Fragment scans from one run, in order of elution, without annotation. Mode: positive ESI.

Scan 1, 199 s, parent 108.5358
86.0048 129
87.0030 280
98.5125 999
100.2867 47

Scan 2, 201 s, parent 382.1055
201.0460 95
219.0176 77
225.0095 72
237.0263 123
240.0349 71
243.0167 97
250.0634 114
261.0388 103
293.0850 127
307.0955 87
325.1068 123
326.0735 322
335.0785 999
341.0775 159

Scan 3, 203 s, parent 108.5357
87.0020 822
87.0471 467
91.9004 193
96.0083 999

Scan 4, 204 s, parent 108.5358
87.0027 291
87.1386 92
88.5492 67
96.0066 156
97.5122 83
98.5109 999
100.2737 49
106.5242 70

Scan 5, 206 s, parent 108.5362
86.1797 52
87.0020 181
89.5074 81
90.6804 96
95.0115 111
96.0112 229
97.5153 107
98.5118 999
99.5125 126

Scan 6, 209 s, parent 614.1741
105.0335 232
148.8148 221
153.0153 254
161.0555 275
177.0561 232
287.0943 999
317.0853 340
331.0952 454
361.0646 221
379.0636 243
441.1178 227
483.1176 270
547.0804 378
614.1702 772

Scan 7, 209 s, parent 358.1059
149.0118 137
153.0156 185
161.0599 422
203.0209 155
204.1270 117
229.0839 175
237.0258 168
255.9780 124
259.0436 120
287.0895 673
288.0955 357
317.0799 251
326.0806 491
335.0917 999

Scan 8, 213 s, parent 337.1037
201.0576 59
207.0983 59
216.9657 75
235.0570 67
237.0230 55
277.0800 59
299.0915 55
300.9893 63
308.0740 77
312.9286 55
318.8852 57
323.0815 110
330.9219 55
337.1052 999

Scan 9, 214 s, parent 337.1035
85.0274 184
129.0542 111
153.0160 129
161.0588 65
185.0116 77
243.0168 66
287.0908 128
294.9204 103
312.9325 110
315.1123 93
317.0763 235
319.0956 65
335.0879 196
337.1038 999

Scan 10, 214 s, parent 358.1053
85.0275 175
129.0536 160
153.0175 396
161.0585 122
219.0170 99
237.0278 99
253.0530 167
287.0935 460
288.0939 101
317.0760 579
325.0359 112
326.0832 467
335.0895 999
343.0457 144

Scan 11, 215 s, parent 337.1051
85.0276 65
117.9913 63
129.0549 61
161.0110 69
203.0172 93
225.0018 72
237.0300 117
243.0330 107
245.0663 96
294.9163 74
301.0404 78
308.9020 65
317.0733 146
337.1046 999

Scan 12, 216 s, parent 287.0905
139.0104 156
153.0145 536
171.0346 153
200.0343 105
206.9774 96
217.0699 99
229.0917 114
248.0471 90
258.0404 93
262.9304 87
262.9971 81
264.9478 99
273.0516 96
287.0879 999

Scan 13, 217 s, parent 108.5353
77.0011 402
85.9929 228
96.0064 999
99.0113 250
100.0248 369

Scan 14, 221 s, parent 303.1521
177.0817 11
194.1207 16
210.0692 20
233.0509 12
259.0963 12
259.1346 13
265.1055 22
272.8745 14
280.1353 15
288.1490 36
289.1640 12
294.1496 61
295.1541 12
303.1533 999

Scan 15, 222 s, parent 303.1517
157.0207 18
186.0894 12
232.9307 16
240.1230 11
252.1240 11
256.1033 16
259.0914 15
265.1080 52
285.1389 15
287.1309 14
288.1383 14
290.1532 11
294.1451 103
303.1515 999

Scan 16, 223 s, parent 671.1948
137.0572 252
201.0543 411
262.0616 102
303.1659 110
305.0797 321
307.0912 113
325.1070 999
326.1030 129
337.1060 599
338.1129 123
355.1169 759
469.1454 113
487.1582 198
517.1683 196

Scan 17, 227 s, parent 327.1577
168.0524 119
211.0737 137
239.0705 284
241.0935 162
253.0880 363
255.0709 147
263.9037 122
266.9370 111
271.1146 126
272.1023 137
285.1110 251
297.1106 155
298.1161 144
327.1623 999

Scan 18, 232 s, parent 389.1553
123.0820 49
128.0508 53
129.9886 52
130.0639 320
132.0701 46
147.0730 43
265.0606 44
276.1256 47
278.0777 50
349.1356 52
367.1773 44
368.8812 52
376.9930 50
389.1533 999

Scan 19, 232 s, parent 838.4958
138.1271 35
205.0983 42
228.1359 27
302.1638 29
367.2123 47
399.1994 33
431.1812 31
472.2583 35
547.6379 31
586.3381 34
680.3923 39
698.4318 41
810.5013 47
838.4954 999

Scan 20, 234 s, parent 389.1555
130.0653 142
131.0672 67
196.0756 33
207.0608 33
261.0760 42
266.9383 40
317.1275 36
324.0684 34
336.7633 40
349.1359 51
361.6587 58
363.8588 42
386.6862 36
389.1566 999

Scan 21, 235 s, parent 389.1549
84.0407 54
107.0484 45
130.0642 236
265.1008 47
321.0403 45
323.0162 60
336.8993 51
355.6699 84
363.1331 48
365.1486 58
370.8775 59
376.6888 76
378.1858 52
389.1587 999

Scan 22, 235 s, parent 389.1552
130.0615 91
169.0619 91
215.0480 102
230.1362 93
250.0300 99
317.9676 119
324.3423 105
325.1187 85
334.8154 139
349.1430 133
362.1830 96
366.9160 116
370.8713 102
389.1559 999

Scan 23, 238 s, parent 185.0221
128.0611 252
133.9783 434
141.0408 262
142.9901 424
152.0307 636
156.9711 282
161.0374 353
163.1153 767
170.0431 999
172.9688 636
176.0282 353
179.0471 272
181.1224 394
182.0544 444

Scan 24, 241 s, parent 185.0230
107.0529 118
133.9785 353
143.9962 161
144.9542 122
155.0851 249
160.9743 135
161.0352 999
162.0062 222
163.0007 144
163.1171 501
170.0419 428
172.9693 423
173.0476 175
181.1221 305

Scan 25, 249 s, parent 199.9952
106.9889 111
118.0305 128
125.0001 107
131.9973 103
140.9595 114
158.0049 178
158.9696 143
160.9189 93
168.9651 96
175.9706 225
175.9917 200
176.0121 278
176.9796 724
199.9934 999

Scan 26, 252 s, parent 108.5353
87.0031 999
95.9695 372
96.0068 174
98.9173 221
107.0280 314

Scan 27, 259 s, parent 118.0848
117.0711 93
118.0489 84
118.0637 186
118.0848 999
118.1205 541

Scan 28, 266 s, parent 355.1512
86.0964 36
185.0213 53
193.1206 52
194.9094 34
248.9294 22
283.1046 23
305.9836 30
306.9006 21
331.0413 24
333.0695 21
344.8928 21
349.0550 22
353.2272 300
355.1519 999

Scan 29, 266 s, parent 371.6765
187.0802 30
193.0905 36
220.1313 29
285.1424 38
299.1375 64
328.1541 112
340.6571 69
349.6625 156
350.1630 43
350.6647 42
354.8777 33
362.6723 64
363.1703 41
371.6753 999

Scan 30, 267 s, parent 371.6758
131.8842 27
155.0636 25
190.0872 25
225.1044 25
257.1097 27
259.1263 34
313.6581 28
317.6585 27
320.9003 31
327.1656 41
335.6646 26
348.6691 32
349.6631 122
371.6769 999

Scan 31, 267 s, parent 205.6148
167.0906 102
179.0443 118
183.1418 102
184.9666 147
185.0568 108
185.1038 429
189.0459 108
193.9070 128
194.1059 999
195.0409 131
198.0857 118
203.0594 121
203.1112 763
204.0792 144

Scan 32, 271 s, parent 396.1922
206.0752 12
291.1184 11
297.1417 16
325.1487 11
325.6528 14
333.6654 29
339.1570 18
373.6804 31
382.1944 50
382.6971 25
384.1954 11
387.6815 30
388.1835 20
396.1913 999

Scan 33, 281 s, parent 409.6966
130.0629 109
229.0866 12
258.0743 16
285.1155 12
331.1748 12
342.2628 12
352.8607 26
367.1870 16
370.8850 26
388.8838 13
395.7157 25
396.2006 17
401.7151 20
409.6990 999

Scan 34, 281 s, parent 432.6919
130.0636 146
131.0704 37
224.0442 37
299.1133 37
302.0959 30
337.8748 34
341.0949 36
341.1527 34
361.1628 34
368.1656 40
369.1605 32
386.1650 33
387.8555 44
432.6908 999

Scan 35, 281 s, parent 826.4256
159.0890 51
187.0845 55
256.1469 209
284.1371 327
285.1437 78
409.6888 87
415.1771 245
416.1872 54
614.2844 59
727.3603 76
798.4135 62
802.4200 64
822.4076 50
826.4315 999

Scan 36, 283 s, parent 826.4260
200.1043 127
256.1472 248
284.1434 381
397.2317 135
409.6973 277
410.1904 175
415.1774 192
528.2521 135
727.3635 169
802.4211 226
803.4278 161
818.3829 141
822.9360 127
826.4298 999

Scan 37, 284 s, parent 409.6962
130.0653 53
165.0198 18
208.1145 20
268.1395 18
331.1586 19
345.1661 22
345.6647 24
345.8833 19
350.8666 35
361.8739 24
370.8781 27
385.2380 20
388.8945 45
409.6983 999

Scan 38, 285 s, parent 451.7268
168.1098 46
177.1236 46
270.1110 43
310.8573 54
326.9879 54
343.6752 43
348.1443 49
366.1615 44
388.6908 44
402.6960 44
411.0871 47
414.8639 47
437.7386 53
451.7267 999

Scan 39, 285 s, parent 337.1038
235.9064 68
253.9306 66
259.9013 68
269.9014 64
278.7923 68
281.0824 70
294.9158 113
296.9164 66
298.8507 68
311.9193 66
312.9242 195
315.1135 66
316.0857 70
337.1000 999

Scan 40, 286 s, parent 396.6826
167.0407 35
281.0393 34
304.8922 34
325.6531 39
328.8926 36
331.8924 35
334.1486 34
348.1520 37
354.6913 63
382.6867 93
384.8725 34
387.6897 37
395.1155 35
396.6823 999

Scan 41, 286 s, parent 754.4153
199.1080 296
217.1341 199
221.1560 90
227.1022 379
340.1896 204
382.6906 92
397.1901 125
398.2199 92
482.3051 160
510.2907 208
515.8676 102
584.3176 130
641.3298 250
754.4080 999

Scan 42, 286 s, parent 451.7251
195.0087 65
201.1075 61
203.1890 61
225.1124 92
273.9190 61
281.1046 57
304.1483 83
340.8347 65
364.8068 55
370.8816 102
381.6936 63
408.8465 71
432.8781 67
451.7277 999

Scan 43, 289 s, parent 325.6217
156.0549 261
181.0643 252
239.0636 411
244.0748 271
271.0926 999
272.0725 271
280.1132 261
286.1186 299
287.0956 243
291.0830 373
296.0939 261
297.1213 486
303.1550 318
306.0847 271

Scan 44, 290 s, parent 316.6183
149.0589 707
155.0401 123
160.0438 221
171.1049 127
193.0509 123
203.0822 168
207.0863 198
232.9267 135
238.0896 153
243.0796 131
272.1037 131
282.0931 999
285.1085 138
294.1063 539

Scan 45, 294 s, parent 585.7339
130.0641 178
159.0896 31
333.1219 42
345.2389 31
414.1790 36
450.1663 29
460.1585 29
492.6722 30
493.6982 31
514.7153 44
521.2067 33
536.7289 33
579.2517 31
585.7355 999

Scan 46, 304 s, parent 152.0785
99.0288 86
108.0381 178
109.0463 193
117.0869 264
120.0592 185
129.0630 364
130.0560 200
135.1000 100
138.0685 378
150.0765 999
152.0783 400

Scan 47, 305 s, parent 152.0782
96.0208 155
111.0546 178
114.0390 131
116.9724 125
128.0183 434
129.0632 410
132.0400 190
132.0660 256
135.1017 422
138.0684 274
141.0741 999
146.0234 178
150.0745 969
152.0798 731

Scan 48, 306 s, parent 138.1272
82.0613 90
110.0949 226
135.5170 115
138.1284 999

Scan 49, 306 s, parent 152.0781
109.0630 177
110.0122 266
119.0413 316
121.0461 316
124.0554 367
128.0217 645
129.0596 303
131.0614 557
132.0376 999
138.0201 253
146.0270 215
150.0771 759
152.0786 721

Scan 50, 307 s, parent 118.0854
76.9246 57
92.0492 93
118.0843 999

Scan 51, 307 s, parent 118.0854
106.5131 78
118.0852 999

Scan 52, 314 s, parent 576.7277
130.0656 233
245.1332 35
306.1056 32
337.0983 45
469.6865 32
484.1786 48
505.2218 45
527.7480 54
534.1440 31
540.2028 35
540.7279 41
541.2400 33
559.2805 45
576.7266 999

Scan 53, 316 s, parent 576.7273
130.0618 100
145.0989 103
187.0981 128
345.2383 159
349.1429 328
373.1824 134
431.2311 112
437.2074 106
469.3192 106
472.1051 115
484.1911 178
537.2010 197
559.2804 321
576.7288 999

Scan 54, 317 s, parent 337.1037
129.0691 94
153.0438 88
158.9668 91
243.0966 180
259.0941 110
260.0910 97
277.0891 131
289.1149 119
310.1378 107
312.9282 168
322.2384 119
335.0202 97
335.2182 91
337.1056 999

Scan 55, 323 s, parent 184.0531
101.9533 406
125.9901 437
131.9757 385
133.9772 510
142.9810 291
156.0250 312
161.0366 364
168.0532 427
169.9997 291
170.0437 510
173.0446 520
179.0469 999
182.0524 323
184.0518 229

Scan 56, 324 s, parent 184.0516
97.9673 284
113.9621 417
139.0576 331
141.9569 291
152.0289 483
154.0238 212
159.9705 906
161.0341 364
164.9590 212
170.0405 999
172.9670 324
177.9809 291
179.0217 225
182.0491 238

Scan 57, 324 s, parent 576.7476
170.0601 184
229.0921 104
285.1235 76
321.0917 91
345.2459 111
346.2351 108
349.1392 236
355.1397 78
425.4033 76
456.8429 87
466.8715 91
540.7442 180
569.7451 104
576.7498 999

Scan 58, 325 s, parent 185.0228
84.9591 92
129.0680 124
133.0410 106
133.9792 101
141.0652 85
143.0257 126
152.0329 103
161.0363 896
161.9701 110
170.0403 999
170.1434 79
174.9772 90
179.0494 198
182.0503 108

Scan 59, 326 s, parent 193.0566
124.0391 115
133.0356 78
142.0446 94
142.0755 76
152.0310 301
158.0049 70
161.0352 999
170.0423 933
177.1773 70
179.0267 177
179.0475 322
182.0520 82
184.0502 84
193.0573 360

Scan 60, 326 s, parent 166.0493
84.9586 213
88.0188 71
90.0185 53
95.0516 99
102.9631 51
120.9781 66
121.0277 294
125.0960 66
125.9635 68
125.9867 117
143.9949 213
156.9490 51
162.0023 81
166.0475 999

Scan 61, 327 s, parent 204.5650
106.8820 442
114.9729 327
160.0139 413
161.0354 999
169.0532 298
170.0429 653
173.0395 269
182.0475 768
185.0959 288
191.0490 346
193.0561 615
201.0543 269
202.0627 509
203.0525 307

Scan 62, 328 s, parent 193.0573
128.0604 63
151.9358 69
152.0317 65
153.0783 70
156.0306 67
160.0157 61
161.0359 999
163.0275 58
165.0678 65
169.9819 90
170.0411 568
179.0468 418
183.1142 70
193.0593 202

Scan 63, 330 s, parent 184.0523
85.0653 88
119.9722 91
132.9396 115
133.9433 146
141.9546 186
152.0314 139
153.9591 115
154.9590 132
159.9682 173
161.0336 586
169.0556 115
170.0390 999
173.0455 193
179.0483 345

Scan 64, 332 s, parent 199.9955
114.9558 97
142.0955 128
156.9811 167
157.0642 114
158.0049 304
158.9697 277
166.0765 141
174.9879 145
176.9756 238
183.9867 106
185.0489 269
194.9575 145
194.9905 158
199.9956 999

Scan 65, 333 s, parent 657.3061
187.0957 38
188.1035 56
191.0726 38
227.0877 54
228.0882 34
245.1418 75
398.8471 36
413.1796 115
438.8299 39
453.2124 116
505.9551 37
604.7656 41
625.3622 36
657.3098 999

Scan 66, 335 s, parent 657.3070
187.1040 70
227.0933 87
337.1093 85
342.9615 58
370.1027 64
413.1811 252
453.2095 145
454.2109 64
462.2694 55
515.1862 55
518.7833 58
590.7780 64
622.0605 58
657.3104 999

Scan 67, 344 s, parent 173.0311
131.0106 153
132.0049 159
149.9831 53
150.0117 999
152.1958 46
159.9710 90
161.0359 116
161.9884 123
168.0211 63
170.0410 275

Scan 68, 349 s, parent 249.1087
112.9869 53
152.0537 81
187.0752 88
189.1628 93
200.9327 71
214.9161 73
214.9398 58
223.0800 55
225.0641 58
227.1240 101
235.1242 58
236.0134 61
244.9368 119
249.1104 999

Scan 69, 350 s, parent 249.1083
81.0688 62
147.0753 37
171.0415 44
186.9896 66
188.9755 52
189.1340 62
191.0505 62
204.0376 96
212.9180 39
216.9552 59
219.9553 81
229.0904 54
231.1746 66
249.1090 999

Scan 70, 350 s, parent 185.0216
105.0338 482
125.0956 410
125.9811 482
126.0096 518
128.0611 910
133.0383 696
143.9668 464
145.9477 571
148.0395 589
156.9694 428
163.9665 518
170.0430 999
174.9777 606
181.9514 642

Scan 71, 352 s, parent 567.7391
130.0649 201
159.0961 42
337.1046 149
338.1052 37
368.8885 32
394.9129 34
411.2672 28
458.6630 29
474.7001 70
503.2034 35
550.1395 32
553.7444 58
553.8348 38
567.7406 999

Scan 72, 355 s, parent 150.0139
90.9835 135
104.0081 122
105.0301 92
107.0862 105
121.0280 92
122.0184 192
128.0194 253
131.0935 100
131.9984 175
144.9806 96
150.0134 999

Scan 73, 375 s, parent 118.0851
115.9354 85
118.0836 999

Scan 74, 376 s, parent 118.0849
96.9961 70
118.0845 999

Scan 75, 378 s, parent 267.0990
134.9424 78
179.0030 111
200.9471 72
225.1718 59
226.2547 46
235.0093 62
237.0513 153
239.9310 62
243.0679 114
248.9429 46
251.1948 94
267.1015 999

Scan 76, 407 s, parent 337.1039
99.1142 77
133.1009 74
135.1137 90
251.9376 93
278.0986 77
278.8919 77
282.9510 87
290.8896 68
315.9215 81
332.8929 81
333.9331 97
335.1269 222
335.2258 74
337.1009 999

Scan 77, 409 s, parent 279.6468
89.0573 421
112.9887 438
162.9448 561
181.0374 579
184.0726 894
192.1404 648
198.9621 508
213.9211 719
214.9258 473
228.9904 911
240.1002 841
254.9591 999
261.9176 456
271.1431 508

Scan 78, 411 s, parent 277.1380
112.0254 46
118.0071 65
121.1028 88
147.0328 46
149.0110 138
156.0351 193
167.0227 101
167.0613 59
221.1168 42
229.9919 49
234.9530 153
250.9299 47
275.0728 47
277.1387 999

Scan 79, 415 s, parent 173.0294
115.0073 68
120.9381 81
125.9863 75
126.0891 88
131.9869 81
133.0064 81
149.0322 68
150.0133 999
152.0206 61
155.9749 68
156.9583 75
161.0384 183
168.0273 88
170.9669 115

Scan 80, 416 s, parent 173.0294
90.9016 130
122.0216 220
130.0526 107
131.9447 130
132.0043 322
133.0276 130
134.0685 152
142.9882 121
143.9987 170
149.9383 112
150.0132 999
161.0310 103
168.0278 184
170.0113 116

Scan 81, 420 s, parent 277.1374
107.0884 77
118.0208 62
131.0011 110
132.0255 55
156.0428 93
157.0435 79
229.9928 57
230.9348 75
234.0365 55
234.9551 102
252.9617 69
270.2377 79
275.2783 97
277.1368 999

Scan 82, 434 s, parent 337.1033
158.0015 53
158.9626 57
171.1181 49
236.9326 51
239.0755 55
260.1368 60
263.7489 72
266.8942 55
267.8284 102
270.9738 77
309.9028 47
310.0067 53
310.1230 66
337.1066 999

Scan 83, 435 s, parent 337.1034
95.0840 46
135.0055 44
146.9976 46
177.0438 42
272.1500 51
281.1204 42
292.9081 46
295.9375 46
308.9033 107
315.1021 93
323.3675 39
323.6862 57
335.1891 95
337.1045 999

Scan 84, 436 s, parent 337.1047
228.0884 57
230.0882 55
276.9095 69
277.1486 64
290.8896 67
299.9003 95
308.9022 153
309.0328 55
310.9221 72
312.9023 60
312.9383 74
321.3808 62
334.1311 88
337.1068 999

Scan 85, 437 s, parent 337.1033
107.0851 81
123.1173 103
166.0250 78
229.0856 91
271.1147 110
277.1644 103
282.0849 78
294.1666 78
314.6752 78
323.8872 78
324.9527 106
325.6774 78
333.2418 78
337.1038 999

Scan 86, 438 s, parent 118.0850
111.0048 107
118.0846 999

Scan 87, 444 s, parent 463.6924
198.0636 131
229.0937 121
252.1168 156
285.0426 142
335.2603 999
336.2667 225
383.8616 131
399.1632 128
399.4295 162
411.0346 135
425.8394 156
426.1905 197
426.6740 138
448.1783 159

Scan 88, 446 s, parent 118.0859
117.9731 58
118.0572 95
118.0851 999
118.1214 119

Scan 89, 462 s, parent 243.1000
152.0249 540
153.0536 333
154.9386 306
172.9451 324
173.0625 360
177.0535 549
187.9824 288
189.0472 405
190.9677 252
203.0591 279
218.0740 252
229.0787 279
239.9458 378
243.1005 999

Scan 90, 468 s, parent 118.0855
114.5303 91
118.0842 999

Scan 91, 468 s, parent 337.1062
98.9845 198
134.0655 75
221.9257 75
242.9155 61
258.9311 67
270.8396 70
283.1562 72
286.0066 61
308.9094 100
312.9182 145
314.0847 97
329.9835 89
335.0247 83
337.1083 999

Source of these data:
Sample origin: Citrus sinensis
Mass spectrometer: maXis 4G
Preparation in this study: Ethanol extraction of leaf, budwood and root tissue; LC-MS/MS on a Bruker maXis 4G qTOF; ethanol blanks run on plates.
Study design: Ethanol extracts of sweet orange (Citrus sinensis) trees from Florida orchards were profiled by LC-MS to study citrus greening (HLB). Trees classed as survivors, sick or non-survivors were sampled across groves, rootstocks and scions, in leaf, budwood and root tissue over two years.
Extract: ethanol
Strain: Ruby Red scion
Genotype: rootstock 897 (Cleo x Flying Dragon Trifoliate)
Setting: orchard grove
Health: Sick
Material: Budwood
Disease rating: 4.5
Project: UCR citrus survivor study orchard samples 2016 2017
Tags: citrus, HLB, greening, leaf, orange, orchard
